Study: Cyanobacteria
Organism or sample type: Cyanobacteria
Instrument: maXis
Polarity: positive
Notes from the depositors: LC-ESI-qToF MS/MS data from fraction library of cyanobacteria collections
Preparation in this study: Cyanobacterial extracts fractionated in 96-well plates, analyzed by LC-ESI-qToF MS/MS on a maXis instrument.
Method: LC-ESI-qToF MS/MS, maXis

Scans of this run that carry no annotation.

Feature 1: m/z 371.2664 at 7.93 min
strong (>30%): 369.2479 358.0517 354.2397 336.7376 327.1874 325.2178 319.2556 311.1849 307.2072 305.1979 295.1819 287.2423 282.1920 275.2055 271.0942 251.1346 248.0159 247.1306 227.1623 225.1333 221.0019 215.1039 205.0829 205.0528 203.1111 193.1371 173.1401 170.9943 165.0538 164.0819 157.0972 141.0744 132.0592 119.0826 108.0846 95.0829

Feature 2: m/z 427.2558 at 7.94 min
strong (>30%): 351.2487 249.1494
medium (5-30%): 425.3703 425.2240 377.2914 363.2531 352.2582 344.2212 327.1874 326.2018 314.2758 313.2761 311.2182 311.1846 289.1375 253.1127 250.1478 233.1916 229.0709 226.1556 223.1282 220.1064 196.0491 185.0483 157.1159 150.0652 137.1337 136.1195 135.1206 130.0930 126.9028 121.1064 119.0457 118.0727 109.1035 107.0897

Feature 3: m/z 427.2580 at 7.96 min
strong (>30%): 351.2487
medium (5-30%): 425.3841 409.3179 407.2190 397.2293 395.0152 385.2633 356.1451 352.2565 347.2480 343.1956 333.2410 329.2425 299.0651 293.1818 255.2098 249.1447 239.1859 221.1617 220.9398 220.2157 219.2035 215.1801 209.0819 203.1800 202.1763 184.0751 175.1517 173.1270 170.9683 167.1055 137.1290 133.1018 126.8961 123.1198 122.0587

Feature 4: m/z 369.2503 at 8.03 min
strong (>30%): 367.2833 367.2037 367.1471 353.2515 353.1954 331.2691 329.2134 328.2252 325.2105 323.3720 307.1966 305.6708 301.0885 300.1914 299.1924 299.1475 283.1722 278.1514 273.1771 271.1662 261.1379 259.0614 253.2108 233.0851 223.0716 215.0574 214.8182 183.0316 169.0999 162.0557 138.8682 135.1113 131.0047 119.0782 107.0526 91.0544

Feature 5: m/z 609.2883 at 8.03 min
strong (>30%): 595.3435 592.2716 591.2631 578.2375 577.2352 560.2882 559.2397 551.2452 550.2589 549.3665 549.2515 532.2283 520.9822 508.5972 503.2431 499.1983 485.2358 477.2229 473.2144 459.2052 424.2231 420.2769 394.2520 365.9725 345.7254 285.7499 279.1347 277.1732 277.1334 241.1163 241.0391 217.0817 191.1894 158.9621 149.0965 95.0897

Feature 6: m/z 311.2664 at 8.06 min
strong (>30%): 279.2313
medium (5-30%): 309.1996 309.1269 308.9115 300.1947 297.9027 294.2457 293.1770 281.2332 280.2274 269.1545 264.0725 263.2304 261.2173 261.1603 254.1108 251.2312 245.2233 223.1649 209.1528 205.1895 197.1260 195.1416 167.1439 165.1252 155.1076 149.1110 142.1304 141.1264 139.8784 121.1019 116.0659 113.1220 109.1023 107.0855 95.0851

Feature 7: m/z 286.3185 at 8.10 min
strong (>30%): 243.2309
medium (5-30%): 284.3278 273.1854 273.1526 270.7568 269.2265 268.3098 268.1533 267.2201 261.2381 247.0891 244.2369 243.1913 226.2304 217.0961 209.1913 207.2071 202.1904 197.0591 180.0367 176.7911 174.8648 159.1278 150.1384 123.1141 111.1159 109.1053 103.0772

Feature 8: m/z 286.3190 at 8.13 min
strong (>30%): 284.3351 284.2906 283.1117 278.1013 269.2229 268.2963 246.1887 245.2559 244.2345 243.1382 211.1383 173.1294 171.1164 170.9863 144.0060 141.1238 137.1311 123.1164 119.0846 117.0692 97.0636

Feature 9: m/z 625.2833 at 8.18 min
strong (>30%): 623.3862 605.5538 600.5934 581.2747 567.2570 566.2480 560.8151 553.2861 547.2375 541.0574 539.2582 538.2458 537.2471 526.2493 524.2318 492.2201 476.2663 475.2359 466.2338 459.2106 452.2178 420.8803 383.6783 354.1530 350.2055 303.1150 293.1404 291.1437 287.2047 263.1247 231.1776 215.0951 187.1193 175.1567 156.9834 91.0542

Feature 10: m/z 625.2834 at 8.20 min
strong (>30%): 623.3561 623.2482 565.2432 539.2621 538.2551 523.2249 521.2479 494.2583 493.3813 493.2529 491.1427 466.2249 465.2168 452.2208 451.3016 451.2101 407.1822 377.0881 375.1332 373.2430 353.8947 319.2209 308.1004 282.1381 269.1249 261.1023 231.1354 218.0648 181.0257 167.1438
medium (5-30%): 622.3733 582.2760 414.2116 407.2184 211.1152 140.0808

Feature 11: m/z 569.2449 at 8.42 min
strong (>30%): 567.4283 549.4783 549.3208 510.7132 509.3109 499.3717 490.4333 481.3792 432.2102 430.9224 407.3111 387.2370 375.2473 362.9194 333.2953 329.2314 306.1894 306.0988 302.1114 301.1782 285.2960 265.1570 259.2408 246.2264 236.1424 228.9593 228.0358 226.9502 225.0466 209.1451 183.0638 177.1457 161.0212 158.9608 154.0824 143.0858

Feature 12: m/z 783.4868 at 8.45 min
strong (>30%): 781.4504 766.4619 765.4637 695.3762 661.3783 637.3772 595.3348 584.3362 543.2842 497.2560 495.2297 489.3055 485.2529 483.2349 471.2342 459.1729 455.2010 443.2454 441.2343 415.2037 390.2045 387.2187 381.1914 371.1761 364.1589 357.2048 349.1662 347.2479 337.1357 280.1131 260.1837 247.0972 235.0970 207.0953 184.0777 171.1088

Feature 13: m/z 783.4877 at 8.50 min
strong (>30%): 781.4443 749.4424 696.3696 695.3795 679.3814 655.3636 654.3705 637.3414 622.5581 593.3548 584.3250 583.3284 567.2582 533.2501 501.2349 455.2023 454.2341 443.1990 435.2836 432.2139 431.2015 422.5078 414.2021 392.2200 391.1828 389.1898 362.1605 359.2126 349.2312 325.1533 283.0686 266.1108 194.0620 184.0685 183.1125 173.0538

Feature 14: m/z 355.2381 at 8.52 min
strong (>30%): 353.3937 353.2688 353.2104 348.1979 345.2039 339.2180 326.2665 325.2105 317.2993 316.1589 311.1542 307.3013 301.2957 299.1097 295.2981 293.1749 293.0556 288.9222 288.1705 283.9095 275.1196 273.1821 273.0900 257.0698 254.2918 252.2810 229.1974 220.9415 203.1819 187.1413 181.0581 179.0899 173.1348 156.9987 151.1446 109.0991

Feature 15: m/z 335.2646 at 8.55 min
strong (>30%): 333.2420 297.1553 296.1711 295.1412 286.1407 258.2793 240.2363 239.2354 225.1364 221.2270 216.9178 135.1184 129.9864 127.1187 102.9217 101.0747 95.0898
medium (5-30%): 333.2930 333.1577 329.1999 316.2796 305.2469 293.1700 291.1615 267.2289 261.2249 220.9281 197.9738 179.1035 177.1195 174.1052 157.1235 145.0878 142.0690 107.0836 101.9951

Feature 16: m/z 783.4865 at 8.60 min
strong (>30%): 780.5064 750.4611 695.3717 678.4194 655.3364 637.3740 625.3319 583.3105 580.3359 579.3179 540.5773 535.2644 525.2822 456.2132 455.2015 415.1800 415.1683 414.1989 413.1938 404.1673 403.1713 391.1974 391.1672 389.1558 373.1657 362.9221 350.1769 319.1123 313.2114 307.1585 295.1085 279.1354 241.1907 176.1197 156.0825 153.0566

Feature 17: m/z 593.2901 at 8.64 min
strong (>30%): 591.7234 578.2753 573.3663 566.2910 564.2376 563.2377 559.4045 535.2555 535.0080 533.2556 526.3071 518.0262 507.2665 505.2245 497.2629 489.2719 473.2316 461.2258 460.2256 459.2167 453.2488 443.2047 433.2452 432.1988 427.3204 381.7722 335.1408 331.9389 303.0954 224.1346 219.0335 213.2231 211.0119 193.0794 179.0371 162.1017

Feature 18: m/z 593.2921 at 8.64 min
strong (>30%): 591.4102 591.3677 565.2802 534.2619 533.2515 505.2249 461.2352 460.2299
medium (5-30%): 591.3146 579.4248 576.2723 562.3727 547.2573 535.2505 493.2420 492.2613 478.2554 464.3187 450.2544 425.3401 406.2128 402.1918 332.1712 320.8562 319.1606 304.9451 290.1917 277.1144 277.0648 253.1609 251.0849 217.1997 196.9284 175.0601 137.0665 133.0838

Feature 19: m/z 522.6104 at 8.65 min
strong (>30%): 520.5798 483.3570 473.2506 439.2880 412.4292 333.2057 325.1721 306.1730 305.9224 283.1296 270.3189 268.2910 235.1290 199.0846 111.0491

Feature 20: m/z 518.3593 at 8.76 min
strong (>30%): 516.4051 516.3294 515.2632 493.2469 474.3036 470.3161 429.2238 421.3156 417.2448 375.6577 364.2553 329.1895 314.2164 313.2864 311.1660 310.1278 305.2547 274.1412 268.2228 265.2068 264.0316 263.1496 249.0553 240.1696 238.1323 235.0560 233.1226 201.0806 184.0757 179.9519 179.1200 166.0428 165.0902 150.1267 119.0874 92.9943

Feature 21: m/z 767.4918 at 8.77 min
strong (>30%): 765.4650 764.6317 763.5018 749.4596 680.3847 679.3840 655.3827 639.3499 637.3362 619.3413 599.3217 597.3376 527.3038 512.2311 495.2454 488.2104 485.2928 470.2400 458.2213 457.2654 431.2061 430.2227 415.1704 413.1939 391.1715 375.1381 374.2004 373.2048 359.1518 351.1347 347.1479 335.1462 294.1474 211.0622 155.1022 141.0179

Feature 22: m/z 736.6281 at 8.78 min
strong (>30%): 734.5924 733.4498 732.5721 645.5057 498.3801 475.3800 474.3805 236.1516
medium (5-30%): 734.4324 733.5873 732.4448 655.4206 654.7687 647.5172 646.5195 556.4992 499.3999 496.3534 488.3214 456.3687 410.2976 351.2354 345.1159 333.1835 317.1213 296.2091 295.1517 293.1210 255.1721 247.1083 236.9540 211.0534 207.0671 186.0652 149.0992 140.0365

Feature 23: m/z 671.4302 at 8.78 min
strong (>30%): 668.4238 630.4091 585.3378 565.3221 544.2997 543.2919 525.2894 519.3041 447.3854 446.3846 445.2093 415.1748 413.2575 391.1708 237.0725 211.0599
medium (5-30%): 594.2674 583.3251 504.3079 489.3510 425.2166 414.2980 414.2660 408.4615 403.1642 373.2386 357.2110 331.0474 291.1210 285.1219 267.1218 258.1978 249.0737 194.1011 138.0326 131.0870

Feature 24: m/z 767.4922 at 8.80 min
strong (>30%): 765.4516 764.6287 763.6183 679.3831 621.3665 599.3144 583.3311 581.3421 543.2999 527.2955 525.2735 415.1715 373.1615 236.1489 153.0518 138.0255
medium (5-30%): 749.4572 732.4620 662.3690 639.3480 597.3423 544.2925 471.1950 469.2198 432.2067 427.2138 403.1735 389.1964 375.1769 375.1417 359.2241 359.1490 341.1990 335.1400 271.1306 211.0548

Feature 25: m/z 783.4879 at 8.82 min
strong (>30%): 781.4432 750.4618 749.4592 697.5400 696.3836 695.3781 656.3529 655.3440 637.3657 621.3481 615.3139 597.3371 584.3260 583.3240 544.3033 543.2897 525.2857 503.2273 455.2062 429.1897 415.1718 405.1864 391.1696 389.1598 376.1374 375.1401 374.1736 363.1423 351.1445 333.1286
medium (5-30%): 623.3599 431.1989 349.1615 295.1170 153.0527 138.0260

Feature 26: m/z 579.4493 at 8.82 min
strong (>30%): 577.4110 301.2130
medium (5-30%): 576.3690 576.3389 551.4833 547.3447 506.1828 477.3376 476.3172 475.3046 463.2681 452.3006 450.1405 375.1964 345.8191 334.1436 334.0854 332.7554 325.2008 313.1840 303.2150 302.2169 301.1344 293.1349 291.1950 291.1315 272.0953 271.0950 248.1201 237.0677 233.1467 205.8407 205.0848 179.1038 171.0157 127.0808

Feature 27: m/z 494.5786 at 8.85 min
strong (>30%): 492.5565 492.3934 492.3432 492.2831 491.5371 491.3651 478.3291 438.2914 431.1630 420.3066 419.3402 419.3076 402.2993 379.0629 372.2783 368.7197 338.2336 319.2208 318.7907 295.1963 285.1354 274.2166 273.1104 247.1366 235.2112 230.0363 220.9432 219.1396 183.0993 182.0963 177.1277 156.1076 135.0839 122.0964 111.1308 109.0969

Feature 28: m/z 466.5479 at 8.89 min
strong (>30%): 464.3028 463.2808 461.2354 434.9920 426.2968 424.1487 422.2655 413.2925 408.2549 378.2365 377.3430 376.3077 365.2617 354.2915 347.1250 326.1761 307.0985 301.2124 285.2283 284.9864 275.0333 237.1523 237.1309 226.0445 221.1110 215.1914 210.0841 194.0283 193.1201 180.0096 169.1928 155.0669 121.0996 117.0648 105.0665 98.0562

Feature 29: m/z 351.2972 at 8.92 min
strong (>30%): 349.2735 349.1864 331.2970 317.1970 303.2614 302.2544 295.1885 213.1359 173.1246 100.0761
medium (5-30%): 330.1679 328.1857 321.6964 313.2033 303.1943 303.1089 293.2839 287.2378 275.8929 273.1529 259.1963 257.0893 251.2926 249.1458 222.2049 217.1905 182.0558 177.1355 172.1284 161.1326 129.0782 128.9855 119.0588 119.0436 111.0279 110.0362

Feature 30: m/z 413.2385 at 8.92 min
strong (>30%): 411.3326 407.2234 397.2694 354.2327 335.3335 331.1630 311.2740 302.2091 301.2119 295.1890 277.2100 229.2007 220.0270 188.0793 160.0708 145.1118 109.0967
